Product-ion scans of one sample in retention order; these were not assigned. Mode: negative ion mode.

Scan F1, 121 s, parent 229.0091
Strong: 229.0090.

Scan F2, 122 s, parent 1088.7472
Strong: 81.0967 / 101.0712 / 143.1190 / 144.1025 / 155.0821 / 178.0394 / 186.1246 / 197.1287 / 255.1485 / 256.2025 / 428.6586 / 1088.7458.

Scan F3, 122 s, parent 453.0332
Strong: 143.0105 / 213.0140 / 453.0334. Weak: 61.9907 / 67.0731 / 94.8758 / 95.0788 / 187.8306 / 302.2336 / 376.4004.

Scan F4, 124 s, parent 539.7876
Strong: 103.1204 / 122.8447 / 209.1331 / 213.0135.

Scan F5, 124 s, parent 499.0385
Strong: 139.1123 / 201.1123 / 213.0142 / 218.9394 / 218.9589 / 274.9774 / 275.7586 / 347.8257 / 453.0333. Weak: 98.8540.

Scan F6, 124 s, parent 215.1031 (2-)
Strong: 122.8933 / 125.8722 / 128.9953 / 157.8624 / 166.9917 / 186.8971 / 194.9870 / 195.0065 / 218.9354. Weak: 59.4419 / 60.6285 / 116.9952 / 137.1823 / 168.8850.

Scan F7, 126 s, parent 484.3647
Strong: 125.0961 / 187.0969 / 215.0569. Weak: 55.9128 / 60.9072 / 60.9104 / 91.9611 / 97.0648 / 156.9961 / 444.9771 / 484.3647.

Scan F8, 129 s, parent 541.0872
Strong: 213.0131 / 215.7616 / 497.0964. Weak: 133.8990.

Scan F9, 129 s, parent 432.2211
Strong: 124.0063 / 217.1720 / 432.2219. Weak: 79.9564.

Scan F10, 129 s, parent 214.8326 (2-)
Strong: 60.6283 / 116.9945 / 122.8931 / 125.8724 / 153.1274 / 157.8621 / 166.9920 / 186.8976 / 194.9868 / 195.0061 / 218.9419. Weak: 112.9843 / 128.9944 / 210.1654.

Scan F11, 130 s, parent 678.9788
Strong: 100.1131 / 166.9919 / 226.0022 / 270.9980 / 303.9832 / 325.8541 / 424.3141 / 678.9702.

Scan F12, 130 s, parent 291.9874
Strong: 228.0249 / 291.9873. Weak: 79.9562.

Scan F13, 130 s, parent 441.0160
Strong: 441.0164. Weak: 90.0153 / 302.2315.

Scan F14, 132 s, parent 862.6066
Strong: 60.9790 / 213.0141 / 415.6982 / 435.0298.

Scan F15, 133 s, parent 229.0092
Strong: 229.0091.

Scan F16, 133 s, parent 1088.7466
Strong: 143.1178 / 148.1772 / 155.0816 / 186.1247 / 193.9213 / 197.1289 / 380.8093 / 437.0982 / 705.1832 / 927.0704 / 1088.7374.

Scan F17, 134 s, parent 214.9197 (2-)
Strong: 55.7753 / 60.6281 / 116.9943 / 122.8932 / 125.8724 / 128.9948 / 157.8618 / 166.9916 / 186.8964 / 194.9866 / 195.0048 / 198.1184 / 218.9575. Weak: 94.9194.

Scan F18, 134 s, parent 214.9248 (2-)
Strong: 61.9874 / 62.1834 / 112.9845 / 122.8931 / 125.8724 / 128.9949 / 157.8624 / 166.9918 / 186.8971 / 194.9871 / 195.0057 / 197.1175 / 202.1546 / 218.9442.

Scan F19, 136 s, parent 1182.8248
Strong: 197.1289 / 288.6834 / 373.0661 / 454.3064 / 670.0167.

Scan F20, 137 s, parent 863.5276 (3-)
Strong: 215.5894 / 215.6152 / 435.0237.

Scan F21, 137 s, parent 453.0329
Strong: 143.0105 / 213.0137 / 453.0342. Weak: 52.0590 / 227.2011.

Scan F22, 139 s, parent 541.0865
Strong: 213.0145 / 215.2710 / 302.2363 / 497.0966. Weak: 79.0442.

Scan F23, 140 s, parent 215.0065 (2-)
Strong: 60.8395 / 112.9844 / 116.9943 / 122.8935 / 125.8723 / 128.9952 / 144.0825 / 157.8622 / 166.9918 / 186.8971 / 194.9868 / 195.0056 / 197.1181 / 203.2213.

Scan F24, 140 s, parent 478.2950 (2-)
Strong: 215.4205 / 253.2171. Weak: 56.4130 / 60.8380 / 60.8409 / 104.0423 / 105.9649 / 117.1122 / 125.8219 / 149.3667 / 150.4115 / 224.0683 / 302.2318 / 428.6196.

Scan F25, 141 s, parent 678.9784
Strong: 155.1434 / 166.9919 / 390.0942 / 417.4835 / 558.4385.

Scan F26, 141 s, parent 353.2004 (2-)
Strong: 96.9591 / 215.1144 / 353.2011. Weak: 51.1661 / 60.8962 / 74.0899 / 87.1506 / 106.8083 / 116.2324 / 126.8513 / 160.4711 / 179.0474 / 266.9846 / 368.6593.

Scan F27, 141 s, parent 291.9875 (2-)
Strong: 228.0248 / 291.9871. Weak: 217.5562.

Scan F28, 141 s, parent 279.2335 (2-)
Strong: 279.2328. Weak: 58.3368 / 60.6781 / 61.4890 / 71.9779 / 88.2099 / 96.9592 / 147.9555 / 190.9916 / 217.5469 / 238.9927 / 259.0198 / 271.1415 / 302.3353.

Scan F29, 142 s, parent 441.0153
Strong: 217.1673 / 441.0159. Weak: 96.9591 / 242.2598 / 400.9895.

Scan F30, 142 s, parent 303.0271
Strong: 216.9894 / 217.1671 / 257.0210 / 259.2448 / 282.9807. Weak: 59.0125 / 79.9557 / 254.9847 / 262.9917.

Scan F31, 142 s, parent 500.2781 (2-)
Strong: 60.7241 / 216.6781 / 303.2328. Weak: 62.1025 / 70.9988 / 108.0404 / 132.1365 / 211.7682 / 259.2405 / 284.6116 / 304.2391.

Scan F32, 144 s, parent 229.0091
Strong: 229.0090.

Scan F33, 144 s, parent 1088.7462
Strong: 143.1173 / 155.0816 / 197.1286 / 288.7505 / 317.1791 / 479.1977 / 508.3479.

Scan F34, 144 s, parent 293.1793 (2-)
Strong: 96.9590 / 293.1792. Weak: 60.6877 / 92.9948 / 193.1590 / 217.3070 / 228.0255 / 229.0282 / 233.0024 / 252.9892 / 272.9971.

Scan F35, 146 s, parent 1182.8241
Strong: 128.9459 / 214.8364 / 214.8613. Weak: 164.9841.

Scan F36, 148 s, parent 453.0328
Strong: 143.0107 / 213.0139 / 453.0341. Weak: 60.9832 / 78.9501 / 81.0706 / 86.9577 / 212.9015 / 302.1963 / 361.2108.

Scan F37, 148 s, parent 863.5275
Strong: 60.9779 / 60.9814 / 178.2292 / 189.9835 / 213.0142 / 467.1841.

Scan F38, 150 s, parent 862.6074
Strong: 60.8981 / 213.0140 / 215.0958 / 300.1837 / 302.2377. Weak: 263.2535.

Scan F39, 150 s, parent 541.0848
Strong: 60.8961 / 213.0141 / 215.0811 / 215.1070 / 497.0945. Weak: 51.9077 / 246.0145 / 286.0013 / 319.2289.

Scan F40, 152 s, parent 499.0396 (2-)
Strong: 60.9820 / 302.1868 / 453.0344. Weak: 57.0510 / 64.0324 / 75.2177 / 93.6678 / 98.2057 / 105.6814 / 112.6959 / 181.6757 / 201.1130 / 213.0136 / 344.4484.

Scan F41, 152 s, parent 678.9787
Strong: 115.8449 / 166.9921 / 218.9380 / 218.9589 / 403.3881.

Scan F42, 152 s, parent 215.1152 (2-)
Strong: 51.3121 / 52.1262 / 60.6299 / 122.8934 / 125.8724 / 128.9950 / 153.1279 / 157.8627 / 166.9919 / 186.8973 / 194.9873 / 195.0053 / 202.4514 / 218.9414.

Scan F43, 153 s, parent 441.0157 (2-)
Strong: 215.6819 / 441.0161. Weak: 60.8053 / 60.8082 / 92.6704 / 96.9591 / 121.5457 / 149.2212 / 261.5968 / 261.9890 / 388.1667 / 419.1948.

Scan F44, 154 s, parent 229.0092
Strong: 229.0091.

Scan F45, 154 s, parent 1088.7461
Strong: 143.1183 / 155.0818 / 186.1240 / 197.1297 / 228.1691 / 400.2499 / 420.2658 / 508.3566 / 527.8597 / 590.9194 / 1088.7357.

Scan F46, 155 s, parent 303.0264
Strong: 59.0126 / 60.9845 / 216.9886 / 254.9868 / 257.0214 / 259.2430 / 282.9785. Weak: 83.0301 / 262.9923 / 298.7103.

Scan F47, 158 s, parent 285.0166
Strong: 257.0209 / 264.9904. Weak: 216.9893 / 244.9830.

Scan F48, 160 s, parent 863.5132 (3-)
Strong: 435.0242.

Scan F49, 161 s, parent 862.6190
Strong: 60.9788 / 60.9816 / 87.0898 / 102.0859 / 124.1312 / 166.9853 / 167.8029 / 213.0145 / 261.8781 / 302.2466 / 459.7589.

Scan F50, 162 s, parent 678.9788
Strong: 166.9916 / 231.9467 / 392.2074 / 397.9007 / 426.9780.

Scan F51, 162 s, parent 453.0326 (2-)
Strong: 60.8175 / 143.0103 / 213.0142 / 215.5943 / 453.0325. Weak: 87.4088 / 91.2331 / 92.9946 / 111.0813 / 116.0439 / 185.0753 / 229.3896 / 239.0088 / 321.7969.

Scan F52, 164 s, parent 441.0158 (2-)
Strong: 215.0943 / 441.0166. Weak: 60.8984 / 66.2793 / 68.8339 / 96.9592 / 142.3645 / 164.8934 / 215.1198 / 236.0525 / 351.3838.

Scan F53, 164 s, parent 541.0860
Strong: 60.8963 / 213.0138 / 215.0885 / 215.1134 / 497.0971. Weak: 146.9371 / 195.0227 / 211.8454 / 221.0368 / 474.7121.

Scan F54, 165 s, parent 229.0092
Strong: 229.0091.

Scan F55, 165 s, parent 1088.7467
Strong: 101.0708 / 143.1177 / 155.0811 / 197.1290 / 248.9145 / 256.2007 / 296.3157 / 345.1219 / 363.9492 / 368.1288 / 625.9652 / 642.1158 / 939.5031 / 1088.7422.

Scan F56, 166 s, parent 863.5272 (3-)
Strong: 217.3366 / 435.0219.

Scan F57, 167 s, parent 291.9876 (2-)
Strong: 215.3063 / 228.0250 / 291.9872. Weak: 60.8595 / 302.1932.

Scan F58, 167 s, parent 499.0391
Strong: 91.0810 / 92.9510 / 166.1480 / 302.2380 / 451.8528 / 452.9704 / 453.0311.

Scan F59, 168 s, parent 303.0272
Strong: 60.9852 / 257.0212 / 282.9793. Weak: 85.9285 / 87.0452 / 195.0347 / 216.9892.

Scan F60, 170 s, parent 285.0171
Strong: 216.9894 / 244.9839 / 257.0215. Weak: 178.9928 / 264.9905.

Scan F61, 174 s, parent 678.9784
Strong: 166.9920 / 178.1601 / 565.8617 / 609.1417.

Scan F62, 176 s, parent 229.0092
Strong: 229.0091.

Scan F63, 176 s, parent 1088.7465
Strong: 101.0709 / 143.1181 / 155.0820 / 197.1281 / 256.2010 / 302.2338 / 324.9112 / 508.3488 / 691.0563 / 1088.7406.

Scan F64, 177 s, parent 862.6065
Strong: 60.8991 / 141.9096 / 206.1040 / 213.0143 / 215.0936 / 215.1190 / 484.1022.

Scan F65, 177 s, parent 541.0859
Strong: 60.8975 / 213.0141 / 215.1145 / 243.1594 / 255.2328 / 256.2365 / 302.2357 / 497.0952. Weak: 119.9577 / 419.4333.

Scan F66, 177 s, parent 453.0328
Strong: 143.0104 / 213.0140 / 453.0334. Weak: 153.8874 / 239.0104 / 302.1947 / 407.0323 / 413.3499.

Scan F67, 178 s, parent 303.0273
Strong: 216.9895 / 257.0214 / 282.9802. Weak: 235.0001 / 262.9934.

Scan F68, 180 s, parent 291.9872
Strong: 228.0250 / 291.9875.

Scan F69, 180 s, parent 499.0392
Strong: 60.9823 / 62.9509 / 128.1486 / 183.8379 / 255.7228 / 302.2353 / 453.0329. Weak: 74.0941 / 95.1196.

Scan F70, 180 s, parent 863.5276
Strong: 60.9802 / 88.0142 / 94.0555 / 131.1118 / 189.1636 / 213.0133 / 266.8415 / 273.8669 / 389.4012.

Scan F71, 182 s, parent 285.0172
Strong: 244.9839 / 257.0214 / 264.9904. Weak: 160.9653 / 178.9914 / 216.9905.

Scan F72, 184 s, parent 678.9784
Strong: 56.9318 / 166.9920 / 216.9927 / 217.0455 / 493.7865.

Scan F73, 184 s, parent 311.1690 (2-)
Strong: 311.1688. Weak: 53.3762 / 57.3469 / 60.9233 / 89.2394 / 133.9124 / 136.9092 / 183.0118 / 214.9849 / 215.0115 / 250.9936 / 270.9975 / 290.9864 / 302.1956.

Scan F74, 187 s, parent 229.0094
Strong: 229.0094.

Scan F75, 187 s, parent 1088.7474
Strong: 85.0943 / 143.1179 / 155.0824 / 186.1240 / 197.1294 / 203.1985 / 256.2027 / 261.1481 / 302.0128 / 302.2300 / 343.1278 / 401.7582 / 761.2463 / 1088.7419.

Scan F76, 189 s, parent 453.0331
Strong: 143.0110 / 213.0143 / 453.0346. Weak: 279.8192 / 302.1968 / 444.0572.

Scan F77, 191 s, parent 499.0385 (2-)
Strong: 60.9838 / 215.2955 / 302.2323 / 453.0333. Weak: 66.5129 / 192.4514 / 234.2551 / 267.2094 / 281.3140.

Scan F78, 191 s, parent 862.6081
Strong: 60.9783 / 60.9815 / 83.1182 / 88.9897 / 125.9812 / 173.0946 / 178.2013 / 213.0142 / 302.1922.

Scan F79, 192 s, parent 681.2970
Strong: 78.9577 / 213.0142 / 681.2946.

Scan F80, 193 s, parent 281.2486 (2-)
Strong: 240.9878 / 281.2486. Weak: 50.8235 / 60.9857 / 104.2770 / 120.8394 / 163.4841 / 166.9913 / 232.2514 / 232.9839 / 235.4333 / 260.9995 / 302.1906.

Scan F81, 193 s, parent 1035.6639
Strong: 165.1960 / 194.1807 / 225.1110 / 255.2332 / 302.2369 / 374.1231 / 704.7212.

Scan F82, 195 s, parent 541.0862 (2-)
Strong: 255.2329 / 256.2364. Weak: 78.9579 / 224.0691 / 480.3101 / 481.3138.

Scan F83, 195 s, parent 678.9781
Strong: 80.9083 / 166.9913 / 456.0486 / 477.4961.

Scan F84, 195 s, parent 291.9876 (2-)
Strong: 228.0249 / 291.9872. Weak: 214.8559.

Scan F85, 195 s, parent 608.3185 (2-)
Strong: 60.9654 / 112.9850 / 214.8485 / 302.1907. Weak: 53.2784 / 55.3184 / 59.4764 / 65.2877 / 67.4630 / 73.3538 / 94.2494 / 236.1286 / 316.2988 / 442.8017.

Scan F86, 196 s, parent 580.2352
Strong: 60.9856 / 78.9579 / 210.0535 / 224.0695 / 255.2326 / 302.2334 / 536.2477. Weak: 60.9827 / 116.8430 / 280.0047 / 367.0355 / 458.7147.

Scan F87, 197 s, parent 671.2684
Strong: 60.9329 / 181.1275 / 214.9619 / 214.9879 / 235.2400 / 302.1887 / 304.1670 / 567.3490.

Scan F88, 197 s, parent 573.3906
Strong: 288.2926 / 513.3748. Weak: 95.0476 / 167.1694 / 318.6967.

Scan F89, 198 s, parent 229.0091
Strong: 229.0091.

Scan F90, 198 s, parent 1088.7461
Strong: 101.0713 / 143.1180 / 155.0813 / 186.1247 / 197.1286 / 508.3571 / 624.3015 / 893.6373.

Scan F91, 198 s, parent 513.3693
Strong: 288.2925. Weak: 78.9578 / 224.0684.

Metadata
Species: Mus musculus
MS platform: Thermo Q Exactive HF-X Orbitrap
Preparation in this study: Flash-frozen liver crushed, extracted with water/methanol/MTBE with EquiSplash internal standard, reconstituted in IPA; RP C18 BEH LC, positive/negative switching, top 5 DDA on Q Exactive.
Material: liver
Method: reversed phase C18 lipidomics, positive/negative switching
Genotype: p53 K316P mutant
Strain: C57BL/6J
Extract: water/methanol/MTBE liquid-liquid partition
Dataset: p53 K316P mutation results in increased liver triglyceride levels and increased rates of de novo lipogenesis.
